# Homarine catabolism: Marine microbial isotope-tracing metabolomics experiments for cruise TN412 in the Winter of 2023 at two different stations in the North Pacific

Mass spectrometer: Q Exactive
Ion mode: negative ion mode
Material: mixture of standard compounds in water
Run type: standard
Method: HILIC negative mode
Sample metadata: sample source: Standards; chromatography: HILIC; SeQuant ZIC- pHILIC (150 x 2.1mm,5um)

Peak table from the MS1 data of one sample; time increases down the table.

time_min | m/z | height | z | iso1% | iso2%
0.08 | 112.985 | 3.3e5 | - | - | -
0.08 | 100.039 | 3.2e5 | - | - | -
0.08 | 88.003 | 3.2e5 | - | - | -
0.08 | 228.070 | 3.1e5 | - | - | -
0.08 | 117.018 | 2.7e5 | - | - | -
0.08 | 124.015 | 2.1e5 | - | - | -
0.08 | 112.998 | 1.8e5 | - | - | -
0.08 | 148.015 | 1.4e5 | - | - | -
0.08 | 99.008 | 1.3e5 | - | - | -
0.08 | 63.991 | 6.7e4 | - | - | -
0.13 | 146.965 | 1.7e5 | - | - | -
0.13 | 137.940 | 1.7e5 | - | - | -
0.14 | 123.970 | 5.5e4 | - | - | -
0.16 | 110.071 | 4.4e4 | - | - | -
0.17 | 189.942 | 1.3e5 | - | - | -
0.17 | 230.936 | 1.1e5 | - | - | -
0.17 | 348.388 | 8.3e4 | - | - | -
0.17 | 296.908 | 6.5e4 | - | - | -
0.17 | 123.990 | 5.5e4 | - | - | -
0.17 | 246.898 | 4.5e4 | - | - | -
0.19 | 96.987 | 2.7e5 | - | - | -
0.19 | 312.914 | 2.5e5 | - | - | -
0.19 | 368.384 | 7.5e4 | - | - | -
0.19 | 272.019 | 6.0e4 | - | - | -
0.21 | 184.967 | 3.3e5 | - | - | -
0.21 | 824.726 | 1.8e5 | - | - | -
0.21 | 665.780 | 1.3e5 | - | - | -
0.21 | 771.743 | 4.7e4 | - | - | -
0.21 | 180.926 | 4.6e4 | - | - | -
0.22 | 546.825 | 2.3e5 | - | - | -
0.22 | 559.815 | 1.9e5 | - | - | -
0.22 | 718.762 | 1.7e5 | - | - | -
0.22 | 579.811 | 1.3e5 | - | - | -
0.22 | 314.900 | 1.1e5 | - | - | -
0.22 | 453.850 | 1.0e5 | - | - | -
0.22 | 791.739 | 6.8e4 | - | - | -
0.22 | 526.829 | 6.3e4 | - | - | -
0.24 | 61.017 | 2.2e5 | - | - | -
0.24 | 335.900 | 1.2e5 | - | - | -
0.24 | 196.062 | 8.1e4 | - | - | -
0.24 | 190.943 | 7.7e4 | - | - | -
0.24 | 738.757 | 6.7e4 | - | - | -
0.24 | 402.872 | 5.1e4 | - | - | -
0.24 | 135.970 | 4.7e4 | - | - | -
0.24 | 441.864 | 4.4e4 | - | - | -
0.25 | 122.035 | 3.3e5 | - | - | -
0.25 | 186.078 | 3.1e5 | - | - | -
0.25 | 95.024 | 3.0e5 | - | - | -
0.25 | 90.009 | 2.9e5 | - | - | -
0.25 | 76.987 | 2.7e5 | - | - | -
0.25 | 134.071 | 2.2e5 | - | - | -
0.25 | 172.062 | 1.8e5 | - | - | -
0.25 | 173.083 | 1.8e5 | - | - | -
0.25 | 162.078 | 1.5e5 | - | - | -
0.25 | 161.082 | 1.3e5 | - | - | -
0.25 | 200.094 | 1.2e5 | - | - | -
0.25 | 184.062 | 1.1e5 | - | - | -
0.25 | 119.060 | 1.1e5 | - | - | -
0.25 | 188.094 | 8.8e4 | - | - | -
0.25 | 143.035 | 8.4e4 | - | - | -
0.25 | 117.045 | 7.4e4 | - | - | -
0.25 | 131.043 | 7.0e4 | - | - | -
0.25 | 147.030 | 6.4e4 | - | - | -
0.25 | 125.071 | 6.3e4 | - | - | -
0.25 | 137.046 | 6.0e4 | - | - | -
0.25 | 201.089 | 5.2e4 | - | - | -
0.25 | 149.082 | 5.2e4 | - | - | -
0.25 | 147.055 | 4.9e4 | - | - | -
0.25 | 187.073 | 4.9e4 | - | - | -
0.25 | 150.030 | 4.9e4 | - | - | -
0.25 | 151.050 | 4.7e4 | - | - | -
0.25 | 146.046 | 4.5e4 | - | - | -
0.27 | 89.013 | 1.5e5 | - | - | -
0.27 | 632.793 | 1.1e5 | - | - | -
0.27 | 188.057 | 5.8e4 | - | - | -
0.27 | 164.964 | 5.2e4 | - | - | -
0.28 | 145.983 | 3.3e5 | - | - | -
0.28 | 272.922 | 2.2e5 | - | - | -
0.28 | 229.935 | 1.2e5 | - | - | -
0.28 | 295.907 | 1.2e5 | - | - | -
0.28 | 185.082 | 9.2e4 | - | - | -
0.28 | 115.029 | 8.1e4 | - | - | -
0.28 | 613.298 | 5.9e4 | - | - | -
0.28 | 158.035 | 4.7e4 | - | - | -
0.30 | 336.901 | 5.1e4 | - | - | -
0.31 | 163.963 | 6.7e4 | - | - | -
0.33 | 377.983 | 6.8e4 | - | - | -
0.34 | 199.170 | 5.7e4 | - | - | -
0.36 | 484.851 | 1.2e5 | - | - | -
0.36 | 685.776 | 1.2e5 | - | - | -
0.36 | 202.952 | 7.2e4 | - | - | -
0.36 | 230.105 | 4.9e4 | - | - | -
0.36 | 107.049 | 4.4e4 | - | - | -
0.38 | 134.059 | 6.1e4 | - | - | -
0.38 | 108.044 | 3.9e4 | - | - | -
0.41 | 187.062 | 1.1e5 | - | - | -
0.41 | 139.050 | 6.8e4 | - | - | -
0.41 | 368.884 | 4.4e4 | - | - | -
0.41 | 191.057 | 3.9e4 | - | - | -
0.42 | 94.040 | 6.8e4 | - | - | -
0.44 | 401.370 | 8.8e4 | - | - | -
0.44 | 654.787 | 6.4e4 | - | - | -
0.44 | 110.024 | 4.7e4 | - | - | -
0.44 | 94.004 | 4.6e4 | - | - | -
0.47 | 312.012 | 9.0e4 | - | - | -
0.47 | 93.045 | 6.5e4 | - | - | -
0.47 | 121.059 | 5.1e4 | - | - | -
0.47 | 112.998 | 5.1e4 | - | - | -
0.47 | 119.035 | 4.2e4 | - | - | -
0.47 | 131.060 | 4.0e4 | - | - | -
0.48 | 61.005 | 4.2e4 | - | - | -
0.50 | 61.004 | 6.9e4 | - | - | -
0.50 | 124.001 | 6.0e4 | - | - | -
0.51 | 243.100 | 4.4e4 | - | - | -
0.53 | 174.078 | 1.3e5 | - | - | -
0.53 | 166.062 | 7.8e4 | - | - | -
0.53 | 142.040 | 6.2e4 | - | - | -
0.53 | 348.888 | 5.1e4 | - | - | -
0.53 | 78.918 | 4.4e4 | - | - | -
0.53 | 159.030 | 4.3e4 | - | - | -
0.54 | 61.017 | 3.4e5 | - | - | -
0.54 | 311.169 | 4.6e4 | - | - | -
0.57 | 368.384 | 6.0e4 | - | - | -
0.61 | 417.976 | 4.6e4 | - | - | -
0.62 | 293.176 | 5.1e4 | - | - | -
0.62 | 87.008 | 4.6e4 | - | - | -
0.64 | 170.996 | 4.5e4 | - | - | -
0.65 | 283.630 | 3.9e4 | - | - | -
0.67 | 175.062 | 3.1e5 | - | - | -
0.67 | 177.078 | 2.8e5 | - | - | -
0.67 | 162.066 | 2.6e5 | - | - | -
0.67 | 135.067 | 2.6e5 | - | - | -
0.67 | 146.071 | 2.5e5 | - | - | -
0.67 | 173.083 | 2.2e5 | - | - | -
0.67 | 189.078 | 2.0e5 | - | - | -
0.67 | 133.040 | 1.9e5 | - | - | -
0.67 | 202.073 | 1.3e5 | - | - | -
0.67 | 161.046 | 1.3e5 | - | - | -
0.67 | 225.089 | 1.1e5 | - | - | -
0.67 | 158.072 | 1.1e5 | - | - | -
0.67 | 156.056 | 1.0e5 | - | - | -
0.67 | 183.067 | 1.0e5 | - | - | -
0.67 | 108.039 | 1.0e5 | - | - | -
0.67 | 210.078 | 9.3e4 | - | - | -
0.67 | 155.035 | 8.3e4 | - | - | -
0.67 | 199.073 | 8.0e4 | - | - | -
0.67 | 137.046 | 7.7e4 | - | - | -
0.67 | 188.057 | 7.3e4 | - | - | -
0.67 | 140.046 | 7.3e4 | - | - | -
0.67 | 109.051 | 6.9e4 | - | - | -
0.67 | 228.089 | 6.8e4 | - | - | -
0.67 | 164.046 | 5.7e4 | - | - | -
0.67 | 169.051 | 5.3e4 | - | - | -
0.67 | 134.894 | 4.7e4 | - | - | -
0.67 | 154.061 | 4.5e4 | - | - | -
0.68 | 210.059 | 2.4e5 | - | - | -
0.68 | 216.089 | 1.1e5 | - | - | -
0.68 | 95.060 | 1.0e5 | - | - | -
0.68 | 148.062 | 8.9e4 | - | - | -
0.68 | 174.067 | 8.8e4 | - | - | -
0.68 | 191.093 | 8.5e4 | - | - | -
0.68 | 203.093 | 7.7e4 | - | - | -
0.68 | 212.017 | 6.8e4 | - | - | -
0.68 | 212.132 | 6.3e4 | - | - | -
0.68 | 204.089 | 5.8e4 | - | - | -
0.68 | 146.054 | 5.5e4 | - | - | -
0.68 | 112.998 | 5.0e4 | - | - | -
0.70 | 211.912 | 5.4e4 | - | - | -
0.71 | 526.829 | 5.4e4 | - | - | -
0.71 | 212.235 | 5.4e4 | - | - | -
0.71 | 283.638 | 5.1e4 | - | - | -
0.71 | 146.024 | 4.8e4 | - | - | -
0.73 | 198.078 | 1.9e5 | - | - | -
0.73 | 190.073 | 1.6e5 | - | - | -
0.73 | 173.046 | 1.2e5 | - | - | -
0.73 | 110.043 | 1.1e5 | - | - | -
0.73 | 166.062 | 7.3e4 | - | - | -
0.73 | 243.100 | 7.0e4 | - | - | -
0.73 | 239.105 | 6.6e4 | - | - | -
0.73 | 139.050 | 5.6e4 | - | - | -
0.73 | 212.876 | 5.0e4 | - | - | -
0.73 | 85.040 | 3.9e4 | - | - | -
0.74 | 61.986 | 6.3e4 | - | - | -
0.74 | 368.383 | 4.0e4 | - | - | -
0.76 | 148.112 | 5.0e4 | - | - | -
0.77 | 171.138 | 5.3e4 | - | - | -
0.79 | 206.046 | 1.1e5 | - | - | -
0.80 | 61.036 | 6.7e4 | - | - | -
0.82 | 124.000 | 4.6e4 | - | - | -
0.82 | 129.055 | 4.4e4 | - | - | -
0.83 | 61.027 | 8.0e4 | - | - | -
0.83 | 685.776 | 5.8e4 | - | - | -
0.85 | 146.965 | 1.2e5 | - | - | -
0.85 | 71.013 | 5.7e4 | - | - | -
0.85 | 115.039 | 5.4e4 | - | - | -
0.87 | 238.128 | 5.0e4 | - | - | -
0.93 | 84.027 | 4.3e4 | - | - | -
0.96 | 473.283 | 6.7e4 | - | - | -
0.96 | 632.793 | 6.4e4 | - | - | -
0.96 | 738.758 | 6.2e4 | - | - | -
0.96 | 170.996 | 5.1e4 | - | - | -
1.05 | 80.964 | 3.6e5 | - | - | -
1.06 | 336.328 | 8.5e4 | 1 | 30 | -
1.06 | 61.027 | 7.7e4 | - | - | -
1.06 | 293.176 | 5.0e4 | - | - | -
1.08 | 122.035 | 3.4e5 | - | - | -
1.08 | 87.008 | 7.5e4 | - | - | -
1.08 | 110.024 | 5.8e4 | - | - | -
1.08 | 150.030 | 5.7e4 | - | - | -
1.08 | 137.046 | 5.3e4 | - | - | -
1.08 | 139.050 | 5.0e4 | - | - | -
1.08 | 164.046 | 4.5e4 | - | - | -
1.08 | 157.011 | 4.3e4 | - | - | -
1.08 | 109.051 | 4.3e4 | - | - | -
1.09 | 61.036 | 7.0e4 | - | - | -
1.09 | 115.050 | 5.5e4 | - | - | -
1.11 | 146.024 | 4.0e4 | - | - | -
1.14 | 325.184 | 4.0e4 | - | - | -
1.16 | 401.871 | 5.4e4 | - | - | -
1.17 | 250.036 | 4.3e4 | - | - | -
1.19 | 453.851 | 5.2e4 | - | - | -
1.25 | 63.999 | 6.9e4 | - | - | -
1.28 | 94.003 | 5.6e4 | - | - | -
1.28 | 87.008 | 5.2e4 | - | - | -
1.29 | 146.046 | 5.4e4 | - | - | -
1.29 | 137.046 | 5.2e4 | - | - | -
1.29 | 150.030 | 4.7e4 | - | - | -
1.29 | 61.027 | 4.3e4 | - | - | -
1.32 | 311.169 | 5.5e4 | - | - | -
1.34 | 239.067 | 9.8e4 | - | - | -
1.34 | 211.912 | 6.1e4 | - | - | -
1.34 | 115.039 | 5.2e4 | - | - | -
1.36 | 95.024 | 2.4e5 | - | - | -
1.36 | 61.036 | 6.4e4 | - | - | -
1.36 | 212.236 | 4.9e4 | - | - | -
1.36 | 101.980 | 4.4e4 | - | - | -
1.37 | 149.082 | 5.3e4 | - | - | -
1.37 | 71.013 | 4.9e4 | - | - | -
1.37 | 229.084 | 4.5e4 | - | - | -
1.42 | 148.112 | 5.4e4 | - | - | -
1.46 | 559.815 | 6.0e4 | - | - | -
1.46 | 95.975 | 4.5e4 | - | - | -
1.48 | 109.051 | 8.2e4 | - | - | -
1.48 | 61.027 | 7.8e4 | - | - | -
1.48 | 61.036 | 7.0e4 | - | - | -
1.48 | 125.071 | 6.9e4 | - | - | -
1.48 | 96.044 | 5.3e4 | - | - | -
1.48 | 149.071 | 4.3e4 | - | - | -
1.48 | 178.073 | 4.1e4 | - | - | -
1.48 | 108.032 | 4.0e4 | - | - | -
1.49 | 124.051 | 3.5e5 | - | - | -
1.49 | 122.035 | 3.5e5 | - | - | -
1.49 | 66.009 | 3.5e5 | - | - | -
1.49 | 148.062 | 1.2e5 | - | - | -
1.49 | 213.089 | 1.1e5 | - | - | -
1.49 | 117.020 | 9.6e4 | - | - | -
1.49 | 140.046 | 7.7e4 | - | - | -
1.49 | 227.105 | 6.6e4 | - | - | -
1.49 | 243.100 | 6.1e4 | - | - | -
1.49 | 146.054 | 5.9e4 | - | - | -
1.49 | 159.030 | 5.5e4 | - | - | -
1.49 | 172.070 | 5.3e4 | - | - | -
1.49 | 158.055 | 5.0e4 | - | - | -
1.49 | 64.018 | 4.8e4 | - | - | -
1.49 | 103.029 | 4.7e4 | - | - | -
1.49 | 119.043 | 4.7e4 | - | - | -
1.49 | 122.054 | 4.5e4 | - | - | -
1.49 | 93.028 | 4.4e4 | - | - | -
1.49 | 78.918 | 4.2e4 | - | - | -
1.51 | 824.726 | 6.5e4 | - | - | -
1.51 | 134.054 | 4.6e4 | - | - | -
1.51 | 149.054 | 4.2e4 | - | - | -
1.51 | 114.935 | 4.2e4 | - | - | -
1.51 | 80.916 | 4.2e4 | - | - | -
1.51 | 160.087 | 3.9e4 | - | - | -
1.52 | 108.019 | 1.8e5 | - | - | -
1.52 | 137.071 | 5.3e4 | - | - | -
1.52 | 239.060 | 4.7e4 | - | - | -
1.52 | 154.061 | 4.4e4 | - | - | -
1.54 | 76.987 | 1.9e5 | - | - | -
1.54 | 237.089 | 5.8e4 | - | - | -
1.54 | 147.055 | 5.0e4 | - | - | -
1.54 | 197.083 | 4.5e4 | - | - | -
1.54 | 124.059 | 4.0e4 | - | - | -
1.56 | 199.062 | 5.1e4 | - | - | -
1.57 | 146.046 | 7.6e4 | - | - | -
1.59 | 213.074 | 1.8e5 | - | - | -
1.59 | 235.121 | 9.4e4 | - | - | -
1.59 | 187.098 | 4.5e4 | - | - | -
1.59 | 179.057 | 4.5e4 | - | - | -
1.59 | 131.060 | 4.0e4 | - | - | -
1.60 | 166.040 | 4.7e4 | - | - | -
1.62 | 171.138 | 7.4e4 | - | - | -
1.62 | 108.044 | 5.1e4 | - | - | -
1.62 | 187.081 | 4.2e4 | - | - | -
1.62 | 227.012 | 4.1e4 | - | - | -
1.63 | 187.073 | 6.7e4 | - | - | -
1.63 | 85.040 | 6.5e4 | - | - | -
1.63 | 205.073 | 5.1e4 | - | - | -
1.63 | 72.992 | 4.3e4 | - | - | -
1.65 | 156.996 | 6.0e4 | - | - | -
1.66 | 149.009 | 8.9e4 | - | - | -
1.66 | 87.008 | 5.3e4 | - | - | -
1.66 | 272.019 | 4.7e4 | - | - | -
1.66 | 66.017 | 4.4e4 | - | - | -
1.68 | 119.060 | 2.0e5 | - | - | -
1.68 | 210.078 | 1.5e5 | - | - | -
1.68 | 184.062 | 1.2e5 | - | - | -
1.68 | 213.089 | 1.0e5 | - | - | -
1.68 | 121.059 | 8.0e4 | - | - | -
1.68 | 155.035 | 7.6e4 | - | - | -
1.68 | 143.035 | 7.5e4 | - | - | -
1.68 | 241.084 | 6.0e4 | - | - | -
1.68 | 189.089 | 5.7e4 | - | - | -
1.68 | 112.039 | 5.6e4 | - | - | -
1.68 | 93.028 | 5.1e4 | - | - | -
1.68 | 149.054 | 4.9e4 | - | - | -
1.68 | 160.070 | 4.7e4 | - | - | -
1.68 | 164.065 | 4.5e4 | - | - | -
1.68 | 131.060 | 4.4e4 | - | - | -
1.69 | 61.017 | 3.3e5 | - | - | -
1.69 | 153.018 | 1.4e5 | - | - | -
1.69 | 89.042 | 1.0e5 | - | - | -
1.69 | 224.094 | 6.5e4 | - | - | -
1.69 | 242.105 | 4.9e4 | - | - | -
1.69 | 182.047 | 4.7e4 | - | - | -
1.69 | 158.035 | 4.5e4 | - | - | -
1.69 | 176.093 | 4.5e4 | - | - | -
1.71 | 110.071 | 5.1e4 | - | - | -
1.71 | 97.003 | 4.7e4 | - | - | -
1.72 | 139.062 | 6.0e4 | - | - | -
1.74 | 143.107 | 1.5e5 | - | - | -
1.74 | 151.050 | 5.5e4 | - | - | -
1.75 | 147.084 | 1.5e5 | - | - | -
1.75 | 139.050 | 8.5e4 | - | - | -
1.75 | 122.054 | 5.9e4 | - | - | -
1.75 | 152.082 | 5.3e4 | - | - | -
1.75 | 164.057 | 4.0e4 | - | - | -
1.79 | 179.057 | 4.3e4 | - | - | -
1.80 | 69.008 | 1.9e5 | - | - | -
1.80 | 84.027 | 9.6e4 | - | - | -
1.80 | 137.046 | 7.2e4 | - | - | -
1.80 | 99.055 | 5.4e4 | - | - | -
1.80 | 293.176 | 5.1e4 | - | - | -
1.82 | 61.001 | 2.7e5 | - | - | -
1.83 | 114.935 | 5.8e4 | - | - | -
1.85 | 284.268 | 1.0e5 | - | - | -
1.85 | 311.169 | 4.9e4 | - | - | -
1.88 | 206.950 | 4.4e4 | - | - | -
1.88 | 283.630 | 3.9e4 | - | - | -
1.89 | 158.035 | 4.1e4 | - | - | -
1.91 | 172.062 | 2.6e5 | - | - | -
1.91 | 89.013 | 1.9e5 | - | - | -
1.91 | 122.054 | 7.1e4 | - | - | -
1.91 | 272.019 | 6.0e4 | - | - | -
1.91 | 119.048 | 5.3e4 | - | - | -
1.91 | 151.050 | 4.8e4 | - | - | -
1.91 | 108.044 | 4.0e4 | - | - | -
1.91 | 227.005 | 3.9e4 | - | - | -
1.91 | 80.916 | 3.9e4 | - | - | -
1.92 | 204.089 | 1.2e5 | - | - | -
1.92 | 188.094 | 1.2e5 | - | - | -
1.92 | 166.062 | 9.8e4 | - | - | -
1.92 | 193.073 | 6.6e4 | - | - | -
1.92 | 187.081 | 6.0e4 | - | - | -
1.92 | 227.105 | 5.8e4 | - | - | -
1.92 | 92.026 | 5.6e4 | - | - | -
1.92 | 212.235 | 5.4e4 | - | - | -
1.92 | 139.061 | 4.8e4 | - | - | -
1.92 | 148.070 | 4.1e4 | - | - | -
1.92 | 226.073 | 4.0e4 | - | - | -
1.94 | 129.091 | 8.7e4 | - | - | -
1.94 | 211.912 | 7.3e4 | - | - | -
1.95 | 239.140 | 7.2e4 | - | - | -
1.97 | 93.033 | 2.4e5 | - | - | -
1.97 | 123.067 | 1.7e5 | - | - | -
1.97 | 84.019 | 1.3e5 | - | - | -
1.97 | 252.100 | 5.9e4 | - | - | -
1.97 | 112.050 | 5.0e4 | - | - | -
1.97 | 164.057 | 5.0e4 | - | - | -
1.97 | 72.992 | 4.6e4 | - | - | -
1.97 | 180.077 | 4.5e4 | - | - | -
1.98 | 300.979 | 9.9e4 | - | - | -
1.98 | 137.054 | 4.8e4 | - | - | -
2.00 | 202.959 | 1.6e5 | - | - | -
2.00 | 137.071 | 6.7e4 | - | - | -
2.00 | 114.935 | 5.6e4 | - | - | -
2.00 | 124.001 | 4.1e4 | - | - | -
2.03 | 201.089 | 6.7e4 | - | - | -
2.03 | 147.055 | 6.6e4 | - | - | -
2.03 | 115.050 | 5.7e4 | - | - | -
2.05 | 100.039 | 1.0e5 | - | - | -
2.05 | 642.230 | 6.3e4 | - | - | -
2.06 | 108.019 | 2.1e5 | - | - | -
2.06 | 160.062 | 1.4e5 | - | - | -
2.06 | 79.029 | 1.2e5 | - | - | -
2.06 | 113.035 | 9.5e4 | - | - | -
2.06 | 558.249 | 8.3e4 | - | - | -
2.06 | 176.057 | 7.3e4 | - | - | -
2.06 | 205.073 | 5.4e4 | - | - | -
